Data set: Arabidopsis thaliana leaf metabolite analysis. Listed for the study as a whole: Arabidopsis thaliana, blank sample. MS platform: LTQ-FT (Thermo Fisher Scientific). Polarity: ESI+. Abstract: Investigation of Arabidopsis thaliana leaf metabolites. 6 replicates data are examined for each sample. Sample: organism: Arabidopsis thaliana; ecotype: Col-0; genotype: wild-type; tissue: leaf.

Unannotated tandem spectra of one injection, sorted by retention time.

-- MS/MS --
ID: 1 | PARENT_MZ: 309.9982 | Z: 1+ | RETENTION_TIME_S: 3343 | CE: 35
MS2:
[175.2176, 3];
[177.1761, 7];
[180.1700, 3];
[202.1282, 11];
[203.0347, 5];
[204.0386, 20];
[208.1348, 7];
[209.1476, 10];
[210.1175, 5];
[211.1854, 4];
[224.9966, 3];
[240.1554, 3];
[244.0452, 37];
[245.0758, 22];
[246.0416, 67];
[247.1069, 15];
[266.2524, 3];
[267.1992, 4];
[267.9410, 39];
[269.0514, 5];
[280.0634, 5];
[281.0888, 11];
[282.0295, 100];
[283.1003, 11]

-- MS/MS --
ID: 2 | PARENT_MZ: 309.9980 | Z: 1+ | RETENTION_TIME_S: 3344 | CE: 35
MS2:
[175.0800, 4];
[176.9852, 9];
[182.1736, 2];
[201.9890, 15];
[202.9846, 7];
[204.0555, 28];
[204.9494, 4];
[208.1102, 6];
[209.1933, 12];
[210.0921, 8];
[211.1014, 4];
[225.0312, 5];
[240.0388, 4];
[244.0470, 37];
[245.0520, 30];
[246.0269, 77];
[247.0742, 22];
[248.1005, 2];
[267.0514, 5];
[267.9195, 41];
[269.0545, 7];
[280.0450, 4];
[281.2016, 22];
[281.9926, 100];
[283.0419, 10]

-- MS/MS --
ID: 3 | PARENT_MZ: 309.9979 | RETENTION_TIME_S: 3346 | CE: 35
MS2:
[175.0851, 7];
[176.1555, 2];
[177.0299, 7];
[180.1383, 4];
[202.0502, 16];
[203.0932, 4];
[204.0833, 26];
[208.0258, 6];
[209.1378, 9];
[210.1607, 5];
[211.0702, 4];
[218.1518, 2];
[225.0351, 4];
[240.0092, 3];
[244.0421, 45];
[245.0941, 25];
[246.0836, 67];
[247.1958, 21];
[266.8144, 5];
[267.8809, 47];
[268.9830, 5];
[280.0092, 5];
[281.1287, 19];
[281.9889, 100];
[283.1426, 11]

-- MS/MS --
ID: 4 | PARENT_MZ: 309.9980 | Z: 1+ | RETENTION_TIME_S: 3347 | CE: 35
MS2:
[175.0917, 5];
[176.9491, 7];
[180.1206, 4];
[202.0199, 12];
[203.1113, 4];
[204.0868, 23];
[208.1498, 8];
[209.1784, 9];
[210.0757, 5];
[211.2687, 4];
[224.9456, 4];
[240.0331, 3];
[244.0332, 34];
[245.0324, 22];
[246.0625, 67];
[247.0960, 21];
[265.9398, 2];
[267.8420, 50];
[269.0842, 3];
[279.9720, 2];
[281.0678, 15];
[282.0754, 100];
[283.0435, 9]

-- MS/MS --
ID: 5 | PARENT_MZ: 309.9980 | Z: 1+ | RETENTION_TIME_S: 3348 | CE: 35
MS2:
[175.0440, 4];
[177.0872, 11];
[182.2099, 2];
[202.0002, 11];
[203.0535, 5];
[204.0526, 22];
[208.1166, 7];
[209.1591, 9];
[210.0484, 5];
[211.1771, 4];
[218.0079, 2];
[224.9110, 2];
[240.0534, 4];
[244.0216, 33];
[245.1091, 27];
[246.0219, 63];
[247.1162, 19];
[266.9955, 6];
[267.9470, 49];
[269.0064, 4];
[281.2521, 19];
[281.9769, 100];
[283.1160, 8]

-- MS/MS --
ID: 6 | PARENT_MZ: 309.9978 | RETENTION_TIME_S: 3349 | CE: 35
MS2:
[175.1254, 4];
[177.1755, 8];
[180.1210, 4];
[202.0158, 13];
[203.1313, 5];
[203.9921, 21];
[208.1675, 7];
[209.1467, 9];
[210.0325, 5];
[211.0572, 4];
[225.0397, 4];
[239.9952, 4];
[244.0588, 40];
[245.0573, 23];
[246.0247, 70];
[247.1446, 18];
[265.8919, 2];
[267.8276, 53];
[269.0348, 3];
[279.9663, 5];
[281.2309, 22];
[281.9956, 100];
[283.0522, 12]

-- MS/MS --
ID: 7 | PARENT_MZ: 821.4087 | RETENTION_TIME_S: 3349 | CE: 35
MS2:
[396.2191, 8];
[478.1548, 10];
[577.3762, 8];
[583.3298, 29];
[648.3438, 8];
[659.5729, 8];
[666.5002, 8];
[668.4868, 23];
[669.6699, 9];
[677.1537, 10];
[680.2349, 34];
[681.1085, 29];
[682.4636, 48];
[688.1714, 10];
[690.9675, 13];
[693.1837, 9];
[701.9861, 11];
[733.5876, 12];
[736.6740, 43];
[737.4780, 34];
[738.8950, 24];
[744.7859, 17];
[745.5602, 16];
[778.7906, 35];
[786.7870, 75];
[787.5120, 75];
[788.7617, 9];
[799.0460, 17];
[801.5999, 11];
[802.6720, 13];
[803.5930, 12];
[804.6530, 37];
[810.1794, 100];
[811.0854, 68];
[812.6913, 50];
[813.5238, 15]

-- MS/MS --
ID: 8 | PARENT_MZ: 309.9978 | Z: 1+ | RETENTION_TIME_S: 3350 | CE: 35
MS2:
[175.0212, 6];
[177.1059, 6];
[180.1182, 3];
[202.0170, 11];
[204.0168, 21];
[208.0613, 5];
[209.0591, 9];
[210.0706, 6];
[211.1008, 3];
[217.9081, 2];
[224.9674, 3];
[239.9486, 4];
[243.9974, 35];
[245.0670, 22];
[246.0506, 65];
[247.1094, 19];
[267.1381, 6];
[267.9122, 43];
[268.9914, 4];
[280.0119, 4];
[281.1194, 14];
[281.9980, 100];
[283.0277, 15]

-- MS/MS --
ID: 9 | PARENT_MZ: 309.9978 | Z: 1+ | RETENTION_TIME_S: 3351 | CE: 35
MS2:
[175.0066, 7];
[176.1426, 3];
[177.0356, 8];
[180.1932, 4];
[182.1720, 3];
[202.0073, 17];
[203.1454, 6];
[204.0138, 23];
[205.1505, 2];
[208.0951, 6];
[209.1491, 11];
[210.1138, 4];
[211.2102, 4];
[218.0555, 4];
[225.1313, 2];
[240.0722, 5];
[244.0333, 52];
[245.1275, 24];
[246.0990, 70];
[247.1525, 21];
[266.0192, 4];
[267.1952, 9];
[267.9672, 42];
[268.9351, 5];
[280.0182, 15];
[281.1398, 15];
[281.9651, 100];
[282.9753, 13]

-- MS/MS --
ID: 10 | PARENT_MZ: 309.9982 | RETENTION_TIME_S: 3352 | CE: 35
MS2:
[175.0696, 2];
[177.0574, 8];
[201.9827, 11];
[203.0416, 4];
[204.0889, 21];
[205.1426, 3];
[208.1440, 5];
[209.2359, 6];
[210.1355, 3];
[211.1443, 5];
[218.0246, 2];
[240.0513, 5];
[244.0230, 41];
[245.0365, 20];
[246.0440, 74];
[247.0153, 15];
[265.9404, 3];
[266.8872, 6];
[267.8851, 54];
[281.0452, 16];
[281.9436, 100];
[283.0012, 9]

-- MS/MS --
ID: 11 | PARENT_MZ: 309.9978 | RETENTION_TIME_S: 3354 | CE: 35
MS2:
[175.1485, 4];
[175.9988, 2];
[177.1147, 9];
[180.1488, 4];
[182.1507, 3];
[202.0968, 17];
[203.2144, 5];
[204.0258, 25];
[205.0592, 3];
[208.0486, 6];
[209.0918, 13];
[210.1147, 5];
[211.2236, 4];
[218.0158, 3];
[224.9586, 4];
[240.0584, 3];
[244.0760, 31];
[245.0693, 27];
[246.0379, 87];
[247.1735, 24];
[266.2734, 4];
[267.1447, 10];
[267.9425, 40];
[268.9964, 4];
[279.9363, 2];
[281.1849, 19];
[282.0234, 100];
[283.0987, 9]

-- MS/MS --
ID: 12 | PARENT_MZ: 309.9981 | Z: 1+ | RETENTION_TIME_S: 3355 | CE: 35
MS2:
[175.1019, 6];
[177.0831, 8];
[180.1151, 4];
[202.0243, 13];
[202.9452, 5];
[204.0392, 22];
[205.0226, 3];
[208.2603, 5];
[209.2140, 10];
[210.1319, 6];
[211.1550, 7];
[225.0425, 4];
[239.9510, 4];
[244.0033, 29];
[245.0300, 23];
[246.0497, 67];
[247.0501, 17];
[267.0798, 8];
[268.0105, 38];
[268.9861, 4];
[280.0319, 3];
[281.0916, 14];
[281.9975, 100];
[283.0559, 12]

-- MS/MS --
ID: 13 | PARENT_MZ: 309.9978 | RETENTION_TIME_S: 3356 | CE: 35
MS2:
[175.0718, 8];
[177.0688, 8];
[180.1045, 4];
[202.0176, 23];
[203.0350, 5];
[204.0296, 21];
[208.1615, 9];
[209.2100, 14];
[210.1499, 6];
[211.1696, 4];
[216.1777, 2];
[224.9855, 3];
[240.0032, 3];
[244.0802, 67];
[245.0886, 24];
[246.0855, 65];
[247.1705, 16];
[265.9523, 10];
[266.9564, 5];
[267.9272, 43];
[269.0260, 5];
[279.9987, 36];
[280.9953, 11];
[282.0075, 100];
[282.9638, 12]

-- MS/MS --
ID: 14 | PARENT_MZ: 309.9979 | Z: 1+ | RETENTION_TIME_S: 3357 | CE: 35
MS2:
[175.0781, 7];
[177.1631, 7];
[180.0680, 3];
[202.1027, 16];
[203.0681, 4];
[204.1170, 21];
[205.0567, 2];
[208.0330, 7];
[209.0806, 9];
[210.1261, 5];
[211.1923, 4];
[216.1221, 2];
[225.0889, 3];
[244.0418, 43];
[245.0723, 24];
[246.0702, 68];
[247.0860, 18];
[265.9794, 3];
[267.1721, 8];
[267.9211, 40];
[268.9741, 4];
[279.9568, 10];
[280.9524, 11];
[281.9897, 100];
[283.1248, 11]

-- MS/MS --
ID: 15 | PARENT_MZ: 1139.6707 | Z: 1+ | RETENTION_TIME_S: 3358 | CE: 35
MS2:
[1010.6538, 4];
[1053.5739, 3];
[1081.6078, 100];
[1082.5878, 58];
[1111.5656, 3];
[1121.5914, 37];
[1122.5917, 24]

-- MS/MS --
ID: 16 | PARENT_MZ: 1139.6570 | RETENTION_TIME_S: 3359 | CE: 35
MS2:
[1053.4534, 4];
[1054.6123, 2];
[1081.6562, 100];
[1082.6573, 55];
[1083.5468, 5];
[1111.6025, 2];
[1121.5103, 39];
[1122.6600, 28]

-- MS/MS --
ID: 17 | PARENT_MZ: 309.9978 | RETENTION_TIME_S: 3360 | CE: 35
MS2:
[177.0973, 8];
[180.1045, 4];
[202.0818, 14];
[204.0080, 31];
[208.2006, 6];
[209.1675, 10];
[211.0824, 5];
[218.0866, 3];
[224.8508, 5];
[240.1419, 7];
[244.0173, 34];
[245.0359, 20];
[246.0160, 81];
[247.0756, 20];
[266.9311, 6];
[268.0046, 41];
[269.0120, 4];
[281.1748, 26];
[282.0068, 100];
[283.0886, 15]

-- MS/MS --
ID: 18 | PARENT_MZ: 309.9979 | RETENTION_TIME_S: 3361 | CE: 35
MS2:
[175.1050, 5];
[177.0351, 7];
[180.1897, 3];
[202.0244, 13];
[203.0108, 6];
[204.0630, 27];
[208.0830, 6];
[209.1168, 7];
[210.1566, 8];
[211.2035, 5];
[225.0938, 4];
[240.0217, 3];
[244.0137, 31];
[245.0397, 25];
[246.0124, 74];
[247.0376, 18];
[267.2592, 9];
[268.0539, 35];
[269.0018, 3];
[280.0222, 2];
[281.0894, 14];
[282.0456, 100];
[283.1177, 10]

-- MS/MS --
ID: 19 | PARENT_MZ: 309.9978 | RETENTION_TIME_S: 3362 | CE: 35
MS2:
[175.0708, 4];
[177.0017, 9];
[180.1890, 4];
[202.0102, 16];
[203.0029, 6];
[204.0329, 27];
[205.0477, 3];
[208.1410, 7];
[209.0809, 10];
[210.2039, 4];
[211.2651, 4];
[218.2172, 2];
[224.9743, 3];
[240.1376, 3];
[242.2146, 2];
[244.0593, 36];
[245.0331, 24];
[246.0454, 60];
[247.0824, 19];
[268.1335, 33];
[269.1233, 5];
[280.1310, 3];
[281.2028, 21];
[282.0199, 100];
[283.0144, 12]

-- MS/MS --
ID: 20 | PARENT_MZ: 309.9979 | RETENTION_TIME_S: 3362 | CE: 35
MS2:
[175.0866, 8];
[176.1760, 3];
[177.1441, 7];
[180.0700, 4];
[202.0373, 15];
[203.0866, 6];
[204.0825, 29];
[205.0450, 3];
[208.0807, 8];
[209.1915, 12];
[210.0331, 8];
[211.1376, 5];
[216.0727, 2];
[218.1659, 2];
[225.0668, 4];
[240.0791, 4];
[242.0719, 2];
[244.0957, 42];
[245.1558, 27];
[246.0702, 73];
[247.0815, 19];
[265.9266, 4];
[266.9532, 6];
[267.9744, 52];
[269.0074, 4];
[279.9944, 8];
[281.1780, 22];
[282.0150, 100];
[283.0784, 12]

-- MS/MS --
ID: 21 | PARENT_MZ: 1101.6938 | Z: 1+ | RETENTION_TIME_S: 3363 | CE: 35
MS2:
[339.1650, 6];
[357.2962, 2];
[485.3445, 12];
[486.2858, 12];
[504.1457, 4];
[514.2943, 3];
[536.2406, 4];
[607.2876, 12];
[632.3217, 5];
[647.2965, 21];
[648.2943, 6];
[665.2660, 100];
[666.2434, 22];
[745.4740, 3];
[834.3279, 6];
[859.3203, 3];
[891.5499, 7];
[892.3748, 12];
[893.4353, 2];
[970.4530, 2];
[988.3694, 2];
[1043.4424, 32];
[1044.5729, 6];
[1073.4794, 2];
[1083.5415, 22];
[1084.6536, 11]

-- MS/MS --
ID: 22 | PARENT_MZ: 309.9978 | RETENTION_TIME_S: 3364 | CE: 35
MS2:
[175.0952, 5];
[175.9878, 2];
[177.0282, 8];
[202.0017, 17];
[202.9662, 4];
[204.0759, 22];
[204.8944, 3];
[208.1454, 8];
[209.2478, 9];
[210.1605, 6];
[211.1915, 5];
[225.0508, 5];
[240.0340, 3];
[244.0335, 40];
[245.0861, 27];
[246.0644, 67];
[247.1834, 15];
[267.1079, 7];
[267.9612, 40];
[268.9462, 4];
[280.9716, 13];
[281.9902, 100];
[283.0843, 11]

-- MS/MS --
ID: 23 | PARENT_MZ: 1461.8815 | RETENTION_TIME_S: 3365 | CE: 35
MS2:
[815.4745, 41];
[830.4527, 40];
[1032.7545, 60];
[1085.2780, 31];
[1086.5682, 28];
[1137.9126, 51];
[1188.5356, 53];
[1225.6047, 47];
[1242.4572, 44];
[1251.3105, 57];
[1274.2463, 42];
[1302.2350, 62];
[1332.1051, 69];
[1338.1678, 57];
[1345.4343, 58];
[1360.5510, 88];
[1362.7926, 78];
[1368.8265, 45];
[1385.1233, 33];
[1391.5159, 54];
[1393.3180, 85];
[1396.3405, 50];
[1397.8613, 50];
[1402.3743, 33];
[1404.9124, 40];
[1405.8372, 48];
[1410.8002, 83];
[1411.5397, 46];
[1413.3456, 34];
[1416.1398, 50];
[1422.9675, 78];
[1425.4718, 44];
[1434.7214, 100];
[1436.9484, 57];
[1438.6908, 79];
[1440.6066, 45]

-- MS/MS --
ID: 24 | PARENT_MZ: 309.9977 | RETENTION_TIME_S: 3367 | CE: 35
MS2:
[174.9670, 11];
[176.0918, 2];
[177.0605, 9];
[180.1008, 4];
[202.0215, 25];
[203.0854, 4];
[204.0246, 25];
[205.0967, 2];
[208.1315, 11];
[209.1224, 16];
[210.1286, 5];
[211.1324, 5];
[216.0782, 3];
[218.1788, 2];
[225.0998, 3];
[240.0868, 4];
[244.0565, 70];
[245.1284, 30];
[246.1000, 72];
[247.1730, 20];
[265.9458, 12];
[267.1611, 8];
[267.9007, 44];
[269.0082, 3];
[279.9475, 42];
[281.1721, 21];
[282.0227, 100];
[283.0020, 12]

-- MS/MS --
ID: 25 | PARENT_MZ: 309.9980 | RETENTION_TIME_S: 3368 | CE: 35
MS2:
[174.9991, 12];
[177.1513, 8];
[180.1379, 6];
[202.0203, 35];
[203.1507, 6];
[204.0160, 23];
[205.0722, 2];
[208.1572, 11];
[209.1462, 16];
[210.1352, 6];
[211.1651, 4];
[216.0234, 3];
[223.0662, 2];
[225.0409, 4];
[238.0224, 2];
[239.9867, 4];
[244.0468, 92];
[245.1461, 33];
[246.1071, 66];
[247.1236, 20];
[265.9421, 18];
[267.1225, 6];
[267.9195, 42];
[269.0233, 4];
[279.9638, 60];
[280.9664, 15];
[281.9732, 100];
[283.0718, 11]

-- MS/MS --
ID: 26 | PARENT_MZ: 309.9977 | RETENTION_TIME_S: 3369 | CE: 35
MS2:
[175.1198, 5];
[176.0160, 2];
[177.1151, 11];
[180.1555, 3];
[202.0464, 14];
[202.9619, 6];
[203.9668, 23];
[205.1321, 3];
[208.0747, 6];
[209.1886, 9];
[210.1947, 6];
[211.2127, 5];
[218.0027, 2];
[224.9945, 3];
[240.0881, 4];
[244.0299, 42];
[245.0390, 23];
[246.0599, 72];
[247.1161, 19];
[265.9893, 3];
[267.1262, 5];
[267.9633, 43];
[268.9862, 4];
[279.9931, 6];
[281.2046, 20];
[281.9929, 100];
[283.0105, 13]

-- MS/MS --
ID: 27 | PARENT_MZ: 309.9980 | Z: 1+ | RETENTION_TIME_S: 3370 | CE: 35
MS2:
[175.1487, 3];
[177.0702, 8];
[180.0803, 3];
[202.0672, 13];
[203.1117, 5];
[204.0959, 23];
[208.0699, 2];
[209.0948, 5];
[210.0305, 5];
[211.1259, 3];
[218.0560, 3];
[224.9044, 5];
[240.0176, 4];
[244.0190, 31];
[245.0540, 24];
[246.0361, 63];
[247.0421, 21];
[267.2999, 10];
[268.0616, 42];
[269.0232, 5];
[280.1770, 3];
[281.0789, 13];
[282.0286, 100];
[283.1137, 13]

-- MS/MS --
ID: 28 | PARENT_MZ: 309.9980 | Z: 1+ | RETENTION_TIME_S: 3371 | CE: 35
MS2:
[175.0175, 6];
[177.0646, 7];
[180.1282, 3];
[202.0398, 20];
[203.0356, 5];
[204.0405, 25];
[208.0980, 8];
[209.0693, 12];
[210.0798, 4];
[211.0904, 5];
[225.0493, 3];
[240.0706, 4];
[244.0707, 57];
[245.0752, 23];
[246.0542, 72];
[247.1546, 22];
[265.9468, 7];
[267.1339, 6];
[267.9453, 43];
[268.9749, 4];
[279.9948, 19];
[281.2274, 16];
[282.0147, 100];
[283.0200, 11]

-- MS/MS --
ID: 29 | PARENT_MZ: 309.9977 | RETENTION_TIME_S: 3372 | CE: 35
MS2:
[175.1546, 2];
[177.1265, 5];
[202.1146, 13];
[203.1069, 5];
[204.0716, 20];
[208.1194, 5];
[209.0985, 9];
[210.0694, 5];
[210.9844, 4];
[224.9974, 3];
[240.0298, 2];
[244.0355, 32];
[245.0518, 20];
[246.0872, 67];
[247.1057, 18];
[266.9419, 3];
[267.8474, 45];
[268.8105, 4];
[280.9685, 15];
[281.9734, 100];
[283.0450, 14]

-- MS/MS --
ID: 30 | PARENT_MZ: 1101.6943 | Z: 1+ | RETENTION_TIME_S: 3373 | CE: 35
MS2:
[339.1190, 5];
[340.3329, 2];
[391.2657, 3];
[485.3207, 11];
[486.2825, 7];
[504.2365, 4];
[536.2793, 4];
[598.2820, 3];
[607.2183, 9];
[608.3539, 3];
[632.3058, 4];
[647.2401, 17];
[648.2527, 8];
[649.4346, 2];
[665.2263, 100];
[666.2228, 30];
[667.2241, 4];
[745.3678, 3];
[834.2986, 3];
[859.3790, 4];
[891.5616, 4];
[892.4352, 12];
[893.4426, 6];
[988.4381, 3];
[1043.4554, 32];
[1044.4651, 18];
[1045.4658, 2];
[1083.5858, 20];
[1084.5837, 14];
[1085.7332, 2]

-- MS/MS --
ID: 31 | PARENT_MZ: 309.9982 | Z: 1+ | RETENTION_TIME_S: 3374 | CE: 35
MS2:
[175.0575, 5];
[177.1458, 6];
[180.2046, 2];
[202.0628, 15];
[203.1507, 5];
[204.1066, 24];
[205.0469, 2];
[208.1208, 8];
[209.1189, 11];
[210.1473, 5];
[211.1903, 4];
[218.1716, 2];
[225.0076, 3];
[240.0505, 3];
[244.0912, 39];
[245.0567, 26];
[246.0690, 70];
[247.1386, 17];
[267.0858, 6];
[267.9386, 40];
[268.9274, 4];
[279.9566, 5];
[281.2529, 25];
[282.0093, 100];
[283.0244, 12]

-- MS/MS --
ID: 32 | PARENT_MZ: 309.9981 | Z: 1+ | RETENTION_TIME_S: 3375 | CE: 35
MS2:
[175.1180, 5];
[176.9875, 7];
[180.0729, 3];
[201.9866, 9];
[203.0411, 5];
[204.0382, 21];
[208.1037, 7];
[209.0559, 6];
[210.0706, 6];
[211.0600, 3];
[216.0706, 2];
[225.0702, 3];
[240.1012, 5];
[244.0410, 30];
[245.0713, 31];
[246.0583, 71];
[247.1044, 14];
[267.0259, 8];
[267.9309, 46];
[269.0801, 4];
[280.0791, 3];
[281.1052, 18];
[281.9827, 100];
[283.1279, 12]

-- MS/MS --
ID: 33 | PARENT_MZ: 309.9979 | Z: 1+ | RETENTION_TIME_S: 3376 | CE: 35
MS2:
[175.1599, 7];
[176.1525, 2];
[177.1517, 10];
[180.2045, 4];
[201.9980, 20];
[203.1982, 7];
[203.9576, 23];
[209.1753, 10];
[210.1179, 6];
[211.1991, 4];
[218.1106, 2];
[225.0846, 4];
[240.0473, 3];
[244.0316, 48];
[245.0302, 24];
[246.0424, 71];
[247.1051, 18];
[266.0489, 5];
[267.0887, 6];
[267.9451, 43];
[268.9232, 5];
[280.0635, 14];
[280.9808, 11];
[281.9915, 100];
[283.0455, 14]

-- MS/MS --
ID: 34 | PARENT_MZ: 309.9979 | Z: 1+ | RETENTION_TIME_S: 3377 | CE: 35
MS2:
[175.0089, 7];
[177.0988, 6];
[180.1435, 4];
[202.0073, 21];
[203.0964, 5];
[204.0048, 23];
[205.0916, 2];
[208.0577, 8];
[209.1286, 12];
[210.1096, 6];
[211.1661, 5];
[215.9904, 2];
[223.0007, 2];
[224.9734, 4];
[240.1324, 5];
[244.0231, 54];
[245.0621, 28];
[246.0399, 64];
[247.0497, 21];
[265.9420, 7];
[267.0847, 5];
[268.0478, 39];
[268.9709, 4];
[280.0498, 21];
[281.1371, 14];
[282.0311, 100];
[283.1149, 14];
[290.1819, 2]

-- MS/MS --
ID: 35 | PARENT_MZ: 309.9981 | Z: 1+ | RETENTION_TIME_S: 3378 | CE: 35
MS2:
[175.0640, 7];
[177.1766, 9];
[201.9890, 14];
[202.9097, 3];
[204.0981, 22];
[205.0916, 2];
[208.1831, 6];
[209.1518, 9];
[210.1680, 5];
[211.1441, 3];
[224.9502, 4];
[240.0018, 4];
[244.0705, 34];
[245.0586, 19];
[246.0859, 64];
[247.1623, 16];
[266.0299, 4];
[266.8937, 2];
[267.8683, 44];
[269.0158, 4];
[280.9608, 13];
[281.9451, 100];
[283.0440, 13]

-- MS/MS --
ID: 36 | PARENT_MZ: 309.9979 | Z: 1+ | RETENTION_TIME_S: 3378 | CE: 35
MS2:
[175.0282, 11];
[177.0577, 9];
[180.1478, 5];
[201.9930, 28];
[203.2105, 7];
[204.0016, 25];
[208.1263, 13];
[209.1351, 15];
[210.1327, 6];
[211.0772, 4];
[218.1061, 2];
[224.9878, 3];
[238.0203, 2];
[240.0671, 5];
[244.0180, 75];
[245.0827, 36];
[246.0507, 74];
[247.0650, 23];
[266.0339, 13];
[266.9686, 6];
[267.9265, 51];
[269.0294, 5];
[279.9824, 44];
[281.1973, 23];
[281.9830, 100];
[282.9997, 14]

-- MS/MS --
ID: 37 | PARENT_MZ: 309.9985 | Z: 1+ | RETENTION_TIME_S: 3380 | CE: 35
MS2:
[175.0277, 5];
[177.0930, 8];
[180.0753, 4];
[202.0866, 17];
[203.1043, 6];
[204.0558, 22];
[205.0065, 2];
[208.0911, 9];
[209.0852, 8];
[210.0853, 5];
[211.1787, 5];
[218.0041, 2];
[225.0828, 3];
[240.1181, 3];
[244.0662, 38];
[245.0192, 23];
[246.0272, 72];
[247.0532, 21];
[266.0766, 2];
[267.1545, 6];
[267.9743, 47];
[269.0114, 4];
[279.9270, 5];
[281.0513, 13];
[282.0317, 100];
[282.9731, 13]

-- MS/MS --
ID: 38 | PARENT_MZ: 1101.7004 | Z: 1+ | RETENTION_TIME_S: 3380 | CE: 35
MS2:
[339.1933, 4];
[485.3226, 14];
[486.2590, 13];
[504.2451, 4];
[514.3688, 2];
[536.2861, 4];
[607.2694, 11];
[632.4093, 5];
[647.2754, 22];
[648.3329, 5];
[665.2006, 100];
[666.2396, 17];
[745.2390, 4];
[834.3213, 5];
[859.3676, 5];
[891.4066, 5];
[892.3539, 13];
[970.5031, 3];
[1043.3889, 38];
[1044.4423, 7];
[1083.4845, 28];
[1084.6071, 11]

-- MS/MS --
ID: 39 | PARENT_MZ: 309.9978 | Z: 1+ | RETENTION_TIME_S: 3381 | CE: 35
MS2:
[175.1600, 5];
[177.0466, 10];
[180.1393, 4];
[202.0195, 13];
[203.0194, 6];
[204.0003, 22];
[205.0542, 2];
[208.0813, 7];
[209.0684, 10];
[210.1178, 5];
[211.1581, 5];
[218.0350, 2];
[225.0136, 3];
[239.9399, 5];
[244.0552, 39];
[245.0478, 23];
[246.0557, 69];
[247.0284, 22];
[265.9586, 3];
[267.2056, 6];
[267.9941, 42];
[269.0793, 5];
[280.0569, 7];
[280.9932, 13];
[281.9849, 100];
[283.0883, 14]

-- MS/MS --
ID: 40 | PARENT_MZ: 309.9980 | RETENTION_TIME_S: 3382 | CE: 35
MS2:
[174.9525, 6];
[176.8477, 10];
[180.1018, 5];
[201.9761, 14];
[202.9940, 3];
[204.0041, 23];
[208.1865, 6];
[209.2007, 10];
[210.1064, 6];
[211.1182, 7];
[218.0126, 2];
[225.0107, 4];
[240.0739, 3];
[244.0098, 39];
[245.0537, 23];
[246.0400, 69];
[247.0505, 21];
[267.1245, 7];
[267.9422, 39];
[268.9422, 5];
[279.9750, 4];
[281.0564, 16];
[281.9673, 100];
[283.0298, 13]
